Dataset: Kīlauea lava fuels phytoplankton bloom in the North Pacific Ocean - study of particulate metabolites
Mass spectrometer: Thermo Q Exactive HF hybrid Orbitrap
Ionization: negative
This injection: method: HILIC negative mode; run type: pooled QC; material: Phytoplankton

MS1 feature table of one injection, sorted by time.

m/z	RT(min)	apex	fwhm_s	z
256.2364	14.22	8.3e4	5	-
150.9586	14.24	1.6e5	28	-
61.0090	14.24	8.5e4	9	-
60.9568	14.25	2.0e5	17	-
60.9797	14.25	8.2e4	9	-
214.0804	14.27	2.8e5	17	-
171.1384	14.27	1.1e5	9	-
161.9793	14.27	1.0e5	24	-
348.8808	14.28	8.5e4	10	-
61.0101	14.30	1.1e5	7	-
211.2816	14.30	7.3e4	15	-
367.0363	14.32	1.5e5	16	-
61.0048	14.33	9.0e4	18	-
264.9431	14.33	8.7e4	32	-
223.0456	14.33	8.5e4	7	-
250.9220	14.33	7.4e4	6	-
109.0397	14.35	1.6e5	10	-
129.0911	14.36	9.8e4	14	-
103.0390	14.38	7.4e4	12	-
212.8347	14.39	7.9e4	9	-
194.9054	14.41	8.4e4	16	-
222.9298	14.42	1.4e5	24	-
61.0097	14.45	1.2e5	10	-
171.1383	14.45	9.0e4	5	-
164.9387	14.45	7.1e4	12	-
338.9099	14.45	6.3e4	10	-
145.0348	14.47	5.2e4	10	-
60.9666	14.48	1.2e5	8	-
213.0737	14.50	2.8e5	9	-
105.9348	14.50	1.5e5	8	-
157.9972	14.50	7.1e4	14	-
115.0390	14.51	1.1e5	23	-
270.0660	14.51	8.7e4	7	-
60.9474	14.56	1.8e5	11	-
61.0269	14.57	2.1e5	78	-
434.8157	14.61	2.9e5	5	-
60.9567	14.61	2.4e5	20	-
195.6297	14.62	2.8e5	7	-
450.7787	14.67	2.9e5	23	-
331.8416	14.76	2.8e5	6	-
194.2281	14.77	2.5e5	9	-
337.8350	14.80	2.7e5	18	-
96.9231	14.82	2.3e5	13	-
252.8734	14.83	2.4e5	9	-
60.9474	14.83	2.0e5	11	-
276.8658	14.86	1.4e5	10	-
258.8744	14.89	2.8e5	19	-
75.0075	14.89	1.7e5	5	-
60.9566	14.91	2.4e5	28	-
95.9791	14.92	1.9e5	21	-
115.0754	14.95	2.6e5	40	-
259.8396	14.95	1.5e5	10	-
121.0285	14.95	1.3e5	5	-
205.1594	14.97	2.9e5	330	-
97.0300	14.97	2.3e5	14	-
278.8805	14.97	2.2e5	13	-
308.0483	14.97	1.9e5	16	-
138.9840	14.97	1.4e5	8	-
214.0803	14.98	2.4e5	19	-
257.8778	15.00	2.1e5	16	-
184.0067	15.00	1.6e5	21	-
120.9442	15.00	1.2e5	13	-
274.8878	15.01	2.0e5	17	-
97.0475	15.01	2.0e5	5	-
96.8699	15.01	1.8e5	6	-
166.9318	15.01	1.6e5	8	-
555.7376	15.06	1.2e5	6	-
140.9324	15.07	1.1e5	11	-
228.0700	15.07	9.9e4	40	-
214.0803	15.09	2.9e5	7	-
104.9852	15.09	1.3e5	20	-
446.7860	15.09	1.2e5	5	-
237.1245	15.09	1.1e5	34	-
107.0351	15.10	2.8e5	8	-
83.0239	15.10	2.7e5	10	-
133.9841	15.10	2.4e5	9	-
196.8848	15.10	1.8e5	11	-
60.9743	15.10	1.3e5	16	-
61.0170	15.12	2.3e5	6	-
109.0397	15.12	1.8e5	8	-
191.0193	15.12	8.5e4	15	-
176.9325	15.14	1.7e5	19	-
60.9672	15.14	1.3e5	5	-
218.9442	15.14	1.0e5	4	-
252.9149	15.15	2.3e5	6	-
101.0232	15.15	9.7e4	7	-
562.8749	15.15	6.9e4	9	-
288.8489	15.17	1.3e5	7	-
287.8504	15.17	9.4e4	5	-
276.8661	15.18	1.5e5	9	-
270.0661	15.18	9.5e4	28	-
61.0096	15.20	9.4e4	9	-
61.0078	15.20	9.2e4	7	-
277.8655	15.20	6.6e4	6	-
61.0041	15.23	1.0e5	27	-
84.0079	15.23	6.9e4	15	-
101.0597	15.24	1.6e5	19	-
75.0076	15.24	1.4e5	37	-
60.9740	15.24	1.2e5	13	-
165.0186	15.24	9.8e4	30	-
